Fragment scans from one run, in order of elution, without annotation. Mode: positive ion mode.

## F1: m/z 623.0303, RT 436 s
<masses>287.946 289.945 290.930 291.940 309.954 331.954 333.951 351.961 353.956 393.971 395.969 413.979 415.974 455.990 457.984 475.995 477.992 540.008 541.013 558.018 559.022 623.034</masses>
<heights>4.9 7.6 4.3 4.6 4.1 9.5 4.5 7.7 4.5 21.4 4.8 16.1 12.9 21.0 5.7 23.3 34.3 100.0 12.4 33.0 4.7 94.1</heights>

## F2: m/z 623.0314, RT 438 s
<masses>133.086 247.928 269.936 287.943 289.948 291.935 331.954 351.959 393.970 395.966 413.979 415.970 455.987 457.982 475.994 477.985 478.987 540.001 541.008 558.017 559.021 623.029</masses>
<heights>5.9 5.0 5.3 5.0 7.6 4.9 12.4 10.4 24.6 5.0 17.8 14.6 22.1 5.8 20.1 40.1 5.2 100.0 13.6 36.0 5.5 95.4</heights>

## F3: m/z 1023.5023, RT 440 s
<masses>150.065 175.088 197.124 244.133 245.111 262.107 290.180 340.121 342.172 383.205 384.235 405.194 552.238 583.305 622.331 630.289 648.284 812.384 827.387 862.179 950.074 1023.501</masses>
<heights>6.5 5.0 9.8 10.7 13.9 5.9 7.3 5.8 7.6 11.5 4.9 4.9 7.0 7.6 5.7 4.9 5.3 5.9 9.6 4.9 6.7 100.0</heights>

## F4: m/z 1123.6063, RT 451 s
<masses>227.102 245.120 295.165 314.188 344.185 392.221 393.221 454.229 455.269 472.236 511.290 539.287 540.296 541.305 583.335 584.335 652.380 653.369 653.408 669.402 780.432 781.453</masses>
<heights>15.9 13.9 73.7 20.8 91.3 57.2 15.3 17.3 19.3 42.0 24.7 100.0 40.1 14.6 32.9 19.2 65.0 39.0 19.1 15.6 35.4 20.9</heights>

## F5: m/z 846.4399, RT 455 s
<masses>119.087 120.091 129.057 135.080 136.085 147.065 281.138 282.142 415.210 416.213 437.193 438.193</masses>
<heights>57.9 5.5 3.4 27.2 3.3 4.1 23.2 4.4 54.5 12.8 100.0 2.3</heights>

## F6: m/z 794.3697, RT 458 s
<masses>117.070 129.089 133.083 191.132 210.140 229.154 246.129 292.204 293.203 335.141 352.228 405.192 437.189 438.189 494.255 536.233 554.265 614.290 615.280 674.319 734.325 735.333</masses>
<heights>13.8 13.4 33.8 15.0 13.0 18.8 12.7 43.9 16.5 16.5 31.4 13.0 100.0 16.2 15.3 13.0 16.8 28.7 13.0 18.3 72.9 35.9</heights>

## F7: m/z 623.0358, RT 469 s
<masses>269.936 290.929 331.954 333.947 351.959 353.955 371.966 391.972 393.970 395.967 413.977 415.972 455.987 457.983 475.993 477.987 478.991 540.005 541.004 558.012 559.014 623.032</masses>
<heights>4.5 5.2 15.1 6.7 9.6 4.6 4.3 4.5 25.5 5.4 12.5 14.0 17.1 6.6 19.4 36.1 4.3 100.0 13.8 28.3 4.5 86.9</heights>

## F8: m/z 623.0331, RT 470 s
<masses>125.992 287.948 289.946 290.929 291.937 329.959 331.953 351.961 393.973 395.962 413.977 415.974 455.988 457.987 475.995 477.989 478.986 540.007 541.009 558.017 559.022 623.034</masses>
<heights>5.3 5.1 4.9 4.2 4.3 4.1 11.5 7.2 17.5 5.2 13.2 16.3 19.8 8.1 21.2 36.0 5.6 100.0 12.6 37.1 4.4 93.4</heights>

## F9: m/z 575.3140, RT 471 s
<masses>147.101 173.119 177.114 183.091 183.110 188.105 209.128 215.138 216.143 251.158 254.152 263.137 270.147 298.138 308.192 316.191 331.167 343.205 391.237 410.243 440.257 537.306</masses>
<heights>9.3 7.7 11.6 7.3 8.3 8.5 8.9 100.0 26.6 8.2 9.8 8.6 24.9 13.3 15.4 8.5 7.3 9.4 9.4 8.1 8.1 15.6</heights>

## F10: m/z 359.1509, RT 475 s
<masses>98.992 105.032 138.114 144.062 149.059 149.102 150.060 151.062 163.110 182.111 268.195 351.066</masses>
<heights>2.1 41.9 2.8 2.3 100.0 2.4 13.8 5.0 2.1 2.2 2.1 2.4</heights>

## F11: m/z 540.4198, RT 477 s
<masses>102.094 123.119 124.123 241.160 283.264 284.269 300.294 337.103 340.323 341.324 342.328 366.343 367.349</masses>
<heights>2.8 10.6 3.8 2.1 38.2 9.0 3.1 4.0 100.0 26.1 3.8 5.3 2.1</heights>

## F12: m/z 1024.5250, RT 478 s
<masses>245.115 295.167 296.169 314.192 315.192 342.183 355.166 356.156 373.173 392.218 393.223 511.293 512.294 539.292 540.296 541.313 583.326 584.328 652.372 653.383 780.438 781.441</masses>
<heights>46.5 82.6 18.1 14.7 13.7 13.0 24.2 20.6 22.3 70.3 24.5 29.0 11.5 100.0 49.2 9.4 45.2 27.7 57.5 22.2 21.0 10.5</heights>

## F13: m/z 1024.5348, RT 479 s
<masses>209.094 245.115 295.168 296.166 314.189 355.159 373.168 392.218 393.222 427.274 455.268 486.265 511.295 512.296 539.288 540.291 583.321 584.327 624.373 652.378 653.368 780.433</masses>
<heights>11.6 53.0 95.3 22.1 31.7 18.3 17.0 83.8 24.2 14.2 16.4 19.9 49.9 15.6 100.0 31.3 61.9 28.0 11.5 68.1 23.9 15.3</heights>

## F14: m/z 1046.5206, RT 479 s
<masses>147.116 212.103 229.148 245.123 283.186 286.184 295.163 310.232 342.197 404.231 463.157 530.258 587.322 596.017 698.238 780.415 827.425 1046.514</masses>
<heights>3.8 3.6 4.3 4.6 3.4 4.2 3.4 4.1 3.8 3.8 3.6 4.0 4.4 3.4 3.6 3.5 3.7 100.0</heights>

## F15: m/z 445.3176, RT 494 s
<masses>120.082 128.074 135.076 136.091 137.069 144.085 147.070 168.072 183.104 188.070 188.149 197.125 215.134 222.062 227.025 229.126 255.122 282.120 429.252 445.313</masses>
<heights>4.1 5.0 4.7 6.3 5.5 4.7 6.6 5.3 5.2 4.1 5.3 5.7 6.8 4.6 4.5 4.2 4.9 5.3 4.2 100.0</heights>

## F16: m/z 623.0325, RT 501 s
<masses>125.994 269.938 287.953 289.945 290.929 291.938 331.954 333.950 351.963 353.957 393.974 413.979 415.974 455.989 457.984 475.996 477.991 478.989 540.009 541.014 558.017 623.034</masses>
<heights>5.2 4.4 4.8 8.5 5.1 3.9 12.8 4.1 9.1 6.0 23.8 14.0 11.7 21.6 6.0 23.4 40.6 4.7 100.0 11.8 31.8 95.0</heights>

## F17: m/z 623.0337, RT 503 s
<masses>245.937 287.944 289.943 290.929 329.958 331.951 351.958 373.966 393.969 395.968 413.976 415.972 455.984 457.982 475.992 477.990 478.993 540.005 541.009 558.019 559.019 623.032</masses>
<heights>4.7 4.7 5.5 5.8 4.5 10.7 5.8 5.7 23.5 4.5 16.5 10.9 21.1 6.5 17.2 37.7 4.8 100.0 16.1 31.8 4.8 90.8</heights>

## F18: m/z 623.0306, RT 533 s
<masses>204.972 289.944 329.955 331.951 333.950 351.959 391.974 393.970 395.965 413.978 415.972 455.989 457.981 475.993 477.989 478.986 540.006 541.010 558.017 623.033</masses>
<heights>3.5 6.7 3.8 10.4 4.1 8.0 3.7 24.1 4.2 14.1 10.4 18.1 5.0 18.4 37.0 4.0 100.0 11.7 31.6 88.1</heights>

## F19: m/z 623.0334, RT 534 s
<masses>287.949 289.943 290.930 291.939 329.960 331.955 333.948 351.960 373.964 393.971 395.964 413.977 415.975 455.988 457.985 475.995 477.991 478.989 540.008 541.009 558.018 623.035</masses>
<heights>6.3 6.3 4.1 4.1 4.2 11.6 5.1 8.4 5.6 24.7 4.3 14.6 16.1 18.7 7.6 21.8 36.0 5.4 100.0 13.1 34.9 86.0</heights>

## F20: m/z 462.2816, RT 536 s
<masses>95.089 113.031 151.108 160.067 162.125 172.075 181.124 182.130 190.114 208.140 226.138 227.169 289.133 290.138 312.086 313.113 350.109 350.152 351.156 402.256 403.247 462.276</masses>
<heights>14.2 15.4 15.0 15.6 25.0 17.3 100.0 24.2 14.5 96.3 66.9 13.6 14.0 57.5 13.5 14.3 13.8 25.5 17.9 35.0 36.3 94.5</heights>

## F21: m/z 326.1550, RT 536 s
<masses>95.079 147.072 165.098 167.064 168.072 169.162 185.070 186.083 188.056 198.140 209.094 213.067 214.105 221.081 235.117 262.135 280.143 281.148 284.300 305.154 310.255</masses>
<heights>5.8 6.3 4.2 15.6 4.4 4.6 100.0 9.5 5.1 4.0 4.3 45.9 5.8 4.3 4.4 4.4 49.6 10.0 5.5 4.9 4.3</heights>

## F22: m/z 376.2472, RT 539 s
<masses>112.079 136.105 161.008 164.096 168.096 183.122 205.103 264.114 265.123 303.096 316.208</masses>
<heights>20.0 20.5 14.9 16.7 15.1 15.3 17.3 100.0 17.3 15.1 58.0</heights>

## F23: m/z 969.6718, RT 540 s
<masses>162.044 197.130 263.156 272.124 277.992 354.215 355.085 377.166 515.232 515.278 677.325 967.672 969.663</masses>
<heights>3.1 3.7 4.0 3.8 3.3 3.4 3.0 3.7 3.2 4.5 3.3 3.7 100.0</heights>

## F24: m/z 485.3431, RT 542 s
<masses>98.099 116.084 117.088 118.087 148.043 157.050 163.114 175.030 182.126 190.033 205.127 228.232 239.080 251.044 255.160 261.067 283.258 369.124 370.129 389.245 447.285 482.298</masses>
<heights>5.5 4.9 6.5 7.5 4.9 5.0 8.4 5.1 5.5 5.0 5.4 13.1 6.6 4.9 5.2 6.0 8.3 100.0 23.9 7.5 9.6 4.8</heights>

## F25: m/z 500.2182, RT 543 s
<masses>95.088 123.116 132.101 137.096 139.126 142.085 151.152 176.080 186.119 195.105 216.087 221.118 222.079 238.121 245.066 261.070 267.121 368.098 369.125 370.125 456.225 485.316</masses>
<heights>4.1 4.9 18.3 4.0 4.1 4.3 5.1 4.5 4.8 5.7 4.3 6.3 5.5 4.1 5.2 6.8 6.6 4.4 100.0 29.8 4.2 5.2</heights>

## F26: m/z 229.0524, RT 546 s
<masses>115.057 121.083 124.091 125.070 132.042 142.074 146.062 148.089 154.030 170.081 172.089 181.101 183.047 183.093 184.101 189.112 211.098 212.237 213.109 227.109</masses>
<heights>15.6 4.5 12.2 7.7 4.7 6.6 10.8 19.1 4.8 5.3 6.6 4.6 6.2 100.0 10.3 10.4 8.9 6.2 4.7 4.4</heights>

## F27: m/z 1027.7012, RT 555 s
<masses>199.140 230.113 233.169 265.053 325.114 358.141 368.364 381.162 418.083 577.365 583.310 590.129 637.291 692.239 781.466 827.476 1027.699</masses>
<heights>4.9 5.4 8.3 4.9 4.9 5.6 5.4 5.3 6.3 5.5 7.2 5.1 4.9 4.9 9.4 5.6 100.0</heights>

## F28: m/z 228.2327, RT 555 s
<masses>96.082 103.099 107.062 115.057 116.104 120.078 142.064 148.085 149.079 150.107 154.173 155.063 160.075 168.075 172.087 175.114 181.096 182.081 183.092 184.094 188.117 228.231</masses>
<heights>6.5 7.2 5.1 14.7 11.4 7.1 7.4 34.1 7.2 4.8 4.9 5.0 5.7 9.3 6.7 5.1 6.9 11.6 82.5 18.1 5.1 100.0</heights>

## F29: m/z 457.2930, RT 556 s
<masses>108.098 109.103 132.103 136.080 165.000 165.092 170.103 181.132 203.078 203.173 213.077 254.124 255.176 271.095 273.185 455.311 457.295</masses>
<heights>6.6 7.4 5.5 5.5 5.5 20.4 5.6 8.6 6.1 5.9 6.9 6.9 7.9 5.9 7.6 12.4 100.0</heights>

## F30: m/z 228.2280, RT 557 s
<masses>115.066 118.069 130.067 142.088 148.077 148.093 149.083 161.117 168.061 168.105 182.149 183.091 184.098 188.061 208.187 228.228</masses>
<heights>5.5 5.5 8.4 8.1 10.0 11.8 12.5 6.0 9.0 7.5 6.9 100.0 6.3 8.9 5.5 81.1</heights>

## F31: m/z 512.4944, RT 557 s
<masses>96.997 121.085 149.076 151.129 153.133 207.146 217.119 228.234 229.158 255.156 256.265 257.265 258.270 274.289 283.264 284.260 284.283 291.126 300.263 311.293 505.355 512.488</masses>
<heights>4.3 4.3 3.8 4.3 4.1 3.8 4.6 10.7 4.3 4.6 100.0 14.7 4.9 3.9 66.9 6.9 5.2 4.6 3.9 16.2 4.6 39.6</heights>

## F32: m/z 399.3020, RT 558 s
<masses>125.019 130.068 132.029 135.079 149.025 153.058 167.044 180.042 189.183 196.128 224.119 226.117 227.095 253.100 306.199 336.258 337.230 397.161 397.225 397.292</masses>
<heights>33.5 33.9 33.5 34.4 32.1 31.2 32.1 33.9 36.3 33.0 32.6 36.3 33.0 31.6 34.9 39.1 61.8 32.1 100.0 34.9</heights>

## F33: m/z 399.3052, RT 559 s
<masses>108.051 137.137 153.096 166.087 174.070 183.068 198.009 226.042 229.082 235.100 235.141 283.171 285.090 285.117 291.162 305.161 336.203 336.239 337.116 337.236 397.217 397.244</masses>
<heights>41.6 32.4 40.4 31.2 39.2 28.0 31.6 39.2 28.8 28.0 37.6 28.0 47.2 40.8 38.8 33.2 29.6 31.2 42.8 31.6 100.0 85.2</heights>

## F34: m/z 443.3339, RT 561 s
<masses>123.043 126.054 143.113 145.035 154.154 173.130 189.111 190.155 214.071 229.052 235.124 243.083 264.112 266.123 268.102 292.096 310.121 311.122 340.248 398.267 441.311 443.328</masses>
<heights>2.5 2.3 2.5 2.5 2.4 2.4 2.4 2.4 3.2 2.4 2.8 4.7 2.7 6.3 3.7 2.5 8.0 6.7 2.4 2.8 3.0 100.0</heights>

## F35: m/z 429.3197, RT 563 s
<masses>95.080 107.084 110.101 123.118 130.067 132.093 133.110 155.013 156.074 171.013 182.135 194.030 196.032 199.071 221.157 229.008 247.016 248.988 269.088 296.148 315.125 319.151</masses>
<heights>26.3 21.6 26.0 32.8 29.5 30.1 36.0 47.1 35.1 100.0 29.8 40.9 21.9 22.8 28.1 59.9 21.9 23.1 24.3 21.6 27.8 24.3</heights>

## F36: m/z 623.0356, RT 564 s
<masses>287.950 289.946 290.928 291.944 331.954 333.955 351.961 353.959 371.973 373.971 393.975 413.979 415.975 455.989 457.985 475.996 477.992 478.988 540.010 541.015 558.021 623.034</masses>
<heights>4.3 3.9 4.4 4.6 13.0 4.8 9.4 6.2 3.9 4.4 19.8 11.7 12.7 20.2 6.2 21.3 33.5 4.7 100.0 11.8 32.6 78.6</heights>

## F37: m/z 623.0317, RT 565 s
<masses>287.948 289.945 291.940 329.962 331.957 333.947 349.970 351.964 352.946 353.954 393.971 413.987 415.975 455.989 457.991 475.995 477.990 478.978 540.004 541.014 558.024 623.027</masses>
<heights>5.6 8.9 6.5 6.0 16.5 6.6 6.3 10.9 6.2 7.3 25.4 17.9 18.5 21.5 8.2 25.0 41.9 6.5 96.1 11.6 37.4 100.0</heights>

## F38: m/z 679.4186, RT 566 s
<masses>261.171 306.172 307.180 324.190 339.249 439.206 495.271 495.332 496.253 515.288 516.271 551.305 551.347 552.323 552.356 607.388 616.385 676.411 677.284 677.329 677.406 679.422</masses>
<heights>3.1 4.9 5.3 3.5 3.0 5.6 9.5 3.8 3.3 10.3 5.0 6.4 12.2 3.5 3.6 11.1 4.5 8.6 6.2 7.6 25.8 100.0</heights>

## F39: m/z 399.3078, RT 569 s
<masses>115.959 119.089 124.083 141.093 181.126 213.078 291.091 291.164 296.089 316.104 336.232 337.222 368.152 397.151 399.311</masses>
<heights>2.0 2.4 2.4 2.6 2.1 3.2 1.9 5.0 2.0 2.1 2.0 2.3 1.8 2.6 100.0</heights>

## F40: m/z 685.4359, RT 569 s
<masses>110.103 123.093 147.074 166.088 175.115 195.110 211.142 251.157 278.160 309.139 351.194 364.169 372.158 397.064 440.207 456.324 496.245 496.300 535.174 553.310 562.335 685.443</masses>
<heights>1.9 1.7 2.3 1.9 1.5 2.5 1.7 1.7 1.7 1.6 1.6 2.5 1.6 1.6 2.2 1.7 2.0 1.8 1.7 2.3 1.6 100.0</heights>

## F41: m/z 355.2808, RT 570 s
<masses>111.040 119.043 119.059 125.034 128.059 140.067 142.060 146.098 151.086 154.118 156.088 179.106 221.233 244.122 272.148 355.280</masses>
<heights>5.0 9.4 6.3 5.1 5.9 5.8 4.9 4.9 5.0 6.4 5.7 7.8 5.5 4.8 4.7 100.0</heights>

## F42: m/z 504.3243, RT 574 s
<masses>163.110 190.124 197.084 198.087 208.134 236.129 237.130 247.095 249.107 252.123 254.140 305.174 332.184 333.185 388.248 392.205 444.311 445.309 461.276 462.274 485.311 502.304</masses>
<heights>14.8 37.6 8.9 8.9 18.1 24.4 18.9 7.5 8.9 10.9 54.8 12.6 37.2 7.1 7.4 29.2 100.0 15.3 7.1 10.7 13.3 16.0</heights>

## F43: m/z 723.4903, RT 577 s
<masses>439.200 440.207 495.266 496.268 497.273 551.328 552.330 553.333 607.390 608.393 609.396 663.453 664.457 685.435 686.439</masses>
<heights>8.2 2.2 45.0 15.0 2.7 47.9 17.5 2.8 34.6 14.8 3.7 18.2 7.6 100.0 24.5</heights>

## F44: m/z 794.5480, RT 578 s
<masses>132.103 132.987 136.062 136.088 439.205 440.209 495.266 496.270 497.273 551.328 552.329 553.329 607.391 608.393 609.396 663.449 664.456 665.449</masses>
<heights>26.5 2.4 4.7 2.1 12.2 2.8 72.4 23.3 4.7 100.0 37.8 6.3 93.3 39.6 6.7 59.3 27.6 6.0</heights>

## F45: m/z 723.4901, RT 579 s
<masses>439.204 440.207 495.267 496.271 497.269 551.329 552.331 553.336 607.390 608.394 609.397 663.452 664.458 665.458 685.435 686.440</masses>
<heights>9.4 2.0 43.8 16.5 3.0 49.7 17.9 3.7 39.4 14.7 3.2 21.8 9.9 2.3 100.0 24.3</heights>

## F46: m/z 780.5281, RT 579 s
<masses>116.073 118.086 119.088 120.104 122.079 439.199 440.203 495.265 496.265 497.269 551.328 552.330 553.332 607.389 608.394 609.394 663.450 664.458 665.459</masses>
<heights>5.2 18.3 2.9 3.5 2.3 13.9 5.5 72.7 24.1 8.0 100.0 37.9 8.8 88.4 38.7 8.2 64.1 37.3 8.2</heights>

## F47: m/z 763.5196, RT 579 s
<masses>98.073 99.096 100.117 101.072 101.109 102.091 102.132 103.097 103.122 104.073 211.140 283.111 323.180 377.250 416.295 439.195 495.273 496.278 551.336 552.332 607.390 663.453</masses>
<heights>6.5 2.9 3.1 100.0 3.0 30.1 4.4 5.0 5.1 5.6 3.4 3.5 3.2 2.9 3.2 3.2 12.3 3.6 17.9 6.0 14.3 7.0</heights>

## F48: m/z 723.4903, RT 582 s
<masses>439.200 440.207 495.264 496.268 497.269 551.327 552.330 553.333 607.389 608.392 609.395 663.451 664.452 665.459 685.433 686.437</masses>
<heights>10.5 2.7 54.9 19.1 3.0 64.8 23.2 4.5 51.7 19.5 4.6 26.7 12.0 2.1 100.0 25.1</heights>

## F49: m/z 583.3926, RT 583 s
<masses>117.093 175.132 233.178 255.162 271.156 313.204 331.208 371.250 389.250 390.252 421.255 427.248 447.293 448.299 505.333 506.335 521.392 522.392 558.015 561.364 563.383 583.392</masses>
<heights>11.4 23.6 18.7 8.1 6.7 13.2 13.5 5.6 34.3 7.4 16.0 5.6 30.2 8.8 17.7 8.1 7.9 6.3 19.1 5.4 9.7 100.0</heights>

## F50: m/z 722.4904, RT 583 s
<masses>383.139 439.202 440.206 495.265 496.269 497.273 551.328 552.330 553.337 607.391 608.394 609.397 663.452 664.456 665.459 685.434 686.440</masses>
<heights>2.7 16.4 4.0 89.8 24.9 4.4 100.0 33.7 6.1 82.8 32.9 5.3 42.6 18.5 4.9 91.2 4.9</heights>

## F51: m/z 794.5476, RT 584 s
<masses>132.102 439.202 440.203 495.267 496.270 497.269 551.328 552.332 553.337 607.391 608.394 609.397 663.452 664.455 665.457</masses>
<heights>20.2 8.5 2.9 74.6 19.7 3.7 100.0 34.7 7.9 96.8 37.3 8.9 69.5 26.5 8.9</heights>

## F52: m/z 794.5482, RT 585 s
<masses>132.102 132.987 136.061 439.202 440.209 495.265 496.269 497.272 551.328 552.333 553.335 607.391 608.396 609.397 663.455 664.458 665.462</masses>
<heights>20.9 2.5 2.1 9.5 3.1 75.7 24.0 4.3 100.0 35.1 6.4 85.2 41.8 8.2 62.3 25.6 5.6</heights>

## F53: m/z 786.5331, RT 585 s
<masses>105.072 123.092 124.087 125.081 439.198 495.266 496.270 497.262 551.328 552.331 553.335 607.391 608.390 609.395 663.456 664.454</masses>
<heights>3.6 4.2 100.0 24.9 3.0 23.6 4.4 2.5 21.3 7.8 2.7 15.6 6.2 4.8 11.6 5.7</heights>

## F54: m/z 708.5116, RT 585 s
<masses>146.095 227.104 244.130 259.161 383.154 384.154 439.203 440.212 449.235 495.265 496.266 497.283 551.328 552.338 553.332 607.391 608.396 609.402 610.402 663.457 664.454 665.463</masses>
<heights>3.8 6.5 20.6 3.7 6.4 4.4 15.8 7.1 4.0 100.0 27.8 4.6 97.2 38.8 10.9 68.5 34.5 9.6 5.8 39.5 28.8 6.6</heights>

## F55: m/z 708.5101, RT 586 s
<masses>103.128 177.114 244.130 260.167 269.151 279.170 283.118 300.061 366.201 439.204 440.214 495.266 496.272 551.329 552.330 553.331 607.394 608.391 609.391 663.453 664.457 665.442</masses>
<heights>4.6 3.9 24.6 3.7 3.5 3.7 7.5 4.2 4.1 18.6 6.0 100.0 40.1 99.0 28.7 9.6 67.1 35.9 5.0 34.7 20.8 9.5</heights>

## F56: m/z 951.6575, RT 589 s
<masses>131.085 146.043 156.053 157.118 158.129 247.111 283.164 285.145 285.198 287.138 290.194 292.205 294.220 495.268 551.316 552.343 607.386 685.454 951.651</masses>
<heights>3.2 3.4 3.4 3.8 3.4 4.0 4.0 7.1 3.4 4.5 3.7 3.5 4.4 4.1 3.6 4.8 4.0 4.8 100.0</heights>

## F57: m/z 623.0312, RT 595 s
<masses>289.943 329.959 331.954 351.961 373.963 393.970 395.966 413.977 415.972 455.987 457.982 475.993 477.989 478.990 540.006 541.008 558.016 559.016 623.031</masses>
<heights>6.7 4.3 10.5 8.2 3.7 20.9 3.8 10.9 12.1 18.5 6.6 20.4 34.8 4.6 97.2 11.6 33.0 4.4 100.0</heights>

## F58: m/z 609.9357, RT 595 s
<masses>117.089 175.133 186.126 233.180 262.143 308.152 313.199 331.207 371.243 389.249 429.280 447.294 448.295 474.314 495.268 505.334 506.332 552.319 561.363 563.371 564.374 607.381</masses>
<heights>31.1 100.0 24.2 89.0 26.2 47.0 35.7 84.0 47.3 46.7 39.1 66.0 31.4 26.9 28.1 82.5 23.5 25.6 20.4 72.7 20.4 41.8</heights>

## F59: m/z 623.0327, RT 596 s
<masses>287.948 289.943 290.929 331.954 333.950 351.959 353.954 393.970 413.977 415.974 455.989 457.983 475.993 477.990 478.989 540.006 541.007 558.017 623.032</masses>
<heights>4.4 6.6 3.8 7.8 3.7 6.8 3.8 17.6 10.3 11.7 19.6 5.4 20.4 33.5 4.5 100.0 8.6 33.5 98.3</heights>

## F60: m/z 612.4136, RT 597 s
<masses>117.090 175.131 176.132 186.128 233.173 308.148 313.198 331.211 371.233 389.247 390.252 447.290 448.298 503.323 505.333 506.348 545.366 561.355 563.380 564.375 610.356 612.414</masses>
<heights>10.4 10.2 5.6 4.1 20.0 5.8 13.3 12.1 4.0 27.2 7.8 26.0 9.2 4.8 12.4 7.9 4.0 6.2 8.6 4.2 4.8 100.0</heights>

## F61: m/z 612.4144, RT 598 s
<masses>117.092 175.131 186.124 233.176 244.133 255.159 295.120 308.146 313.196 314.198 331.212 371.236 389.251 390.250 429.279 445.284 447.294 448.297 505.335 563.371 603.411 612.414</masses>
<heights>23.1 23.9 6.1 14.6 5.2 10.6 5.3 15.4 10.9 7.5 12.5 10.8 32.0 23.8 8.7 6.4 32.9 15.8 25.5 20.2 5.2 100.0</heights>

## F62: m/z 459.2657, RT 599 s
<masses>137.094 163.160 197.030 199.094 215.046 250.059 251.037 263.051 291.079 292.082 347.141 348.143 349.146 354.309 403.199 404.205 457.351 457.456</masses>
<heights>3.9 4.4 3.9 5.6 5.5 3.9 4.3 5.5 100.0 18.3 90.9 32.9 8.2 3.9 80.2 10.6 35.4 3.9</heights>

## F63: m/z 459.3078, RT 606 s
<masses>101.072 107.053 111.078 120.083 136.054 138.057 237.110 327.014 372.097 376.367 399.216 456.336 457.349 459.308</masses>
<heights>0.9 1.0 0.9 0.8 1.4 0.9 1.0 0.9 0.9 0.8 0.9 0.9 36.3 100.0</heights>

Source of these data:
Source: Cutibacterium acnes
Mass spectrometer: maXis
Preparation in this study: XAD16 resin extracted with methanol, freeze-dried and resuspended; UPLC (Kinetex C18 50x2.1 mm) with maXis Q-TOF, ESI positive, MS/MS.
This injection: medium: BHI with XAD16; method: C18 reversed phase, maXis Q-TOF, ESI positive; treatment: monoculture; material: culture XAD16 extract; extract: methanol-water (4:1); strain: KPA171202; setting: anaerobic
Project: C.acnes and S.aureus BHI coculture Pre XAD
